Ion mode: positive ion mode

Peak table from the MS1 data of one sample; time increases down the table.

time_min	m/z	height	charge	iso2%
16.89	533.352	6.6e1	-	-
16.89	724.598	6.5e1	-	-
16.89	313.229	5.4e1	-	-
16.89	749.508	4.7e1	-	-
16.89	675.629	4.5e1	-	-
16.89	195.120	4.0e1	-	-
16.89	355.283	3.9e1	-	-
16.89	458.345	3.7e1	-	-
16.90	690.636	9.7e1	-	-
16.90	459.335	9.3e1	-	-
16.90	473.352	9.3e1	-	-
16.90	512.502	8.9e1	-	-
16.90	703.514	7.5e1	-	-
16.90	668.568	7.3e1	-	-
16.90	217.101	6.8e1	-	-
16.90	102.085	6.8e1	-	-
16.90	686.633	5.9e1	-	-
16.90	354.281	5.6e1	-	-
16.90	395.327	4.6e1	-	-
16.90	816.610	3.4e1	-	-
16.90	556.425	1.2e2	-	-
16.90	424.350	1.2e2	-	-
16.90	684.563	1.2e2	-	-
16.90	466.406	1.1e2	-	-
16.90	492.430	1.1e2	-	-
16.90	621.584	9.1e1	-	-
16.90	273.160	8.9e1	-	-
16.90	663.601	7.9e1	-	-
16.90	669.533	7.4e1	-	-
16.90	788.592	7.1e1	-	-
16.90	692.663	6.6e1	-	-
16.90	790.558	6.1e1	-	-
16.90	369.305	5.9e1	-	-
16.90	541.522	4.3e1	-	-
16.91	615.489	1.4e2	-	-
16.91	507.440	1.1e2	-	-
16.91	643.529	1.0e2	-	-
16.91	746.529	8.8e1	-	-
16.91	516.424	7.8e1	-	-
16.91	595.469	7.7e1	-	-
16.91	697.569	7.1e1	-	-
16.91	597.593	6.0e1	-	-
16.92	396.322	1.4e2	-	-
16.92	544.448	9.6e1	-	-
16.92	711.576	6.7e1	-	-
16.92	399.284	6.3e1	-	-
16.92	718.676	5.7e1	-	-
16.92	611.596	5.5e1	-	-
16.92	429.310	5.5e1	-	-
16.92	665.653	4.4e1	-	-
16.93	551.499	1.3e2	-	-
16.93	760.196	8.0e1	-	-
16.93	381.309	7.3e1	-	-
16.93	885.510	7.0e1	-	-
16.93	421.337	5.5e1	-	-
16.93	368.295	4.0e1	-	-
16.94	642.555	1.3e2	-	-
16.94	676.629	1.0e2	-	-
16.94	674.617	9.7e1	-	-
16.95	591.529	1.2e2	-	-
16.95	613.503	1.0e2	-	-
16.95	821.476	9.3e1	1	-
16.95	626.517	9.2e1	-	-
16.95	687.580	7.7e1	-	-
16.95	706.682	5.8e1	-	-
16.95	663.363	1.4e2	1	-
16.95	734.401	1.3e2	-	-
16.95	712.427	1.2e2	-	-
16.95	817.518	1.1e2	-	-
16.95	748.478	1.1e2	-	-
16.95	504.423	1.0e2	-	-
16.95	581.559	9.8e1	-	-
16.95	688.625	9.2e1	-	-
16.95	647.587	8.9e1	-	-
16.95	759.378	8.6e1	-	-
16.95	777.413	7.9e1	-	-
16.95	827.515	5.4e1	-	-
16.96	542.407	1.3e2	-	-
16.96	571.445	1.3e2	-	-
16.96	532.458	1.2e2	-	-
16.96	626.530	1.0e2	-	-
16.96	567.426	1.0e2	-	-
16.96	773.453	8.2e1	-	-
16.96	559.475	7.8e1	-	-
16.96	540.424	7.3e1	-	-
16.96	515.412	7.2e1	-	-
16.96	772.205	4.2e1	-	-
16.97	805.416	1.1e2	-	-
16.97	533.453	1.1e2	-	-
16.97	498.480	8.0e1	-	-
16.97	411.342	6.3e1	-	-
16.97	103.956	3.8e1	-	-
16.98	605.546	1.3e2	-	-
16.98	569.454	1.2e2	-	-
16.98	477.395	8.4e1	-	-
16.98	651.631	6.2e1	-	-
16.98	727.591	5.4e1	-	-
16.98	542.547	3.9e1	-	-
16.99	571.452	1.4e2	-	-
16.99	546.467	1.2e2	-	-
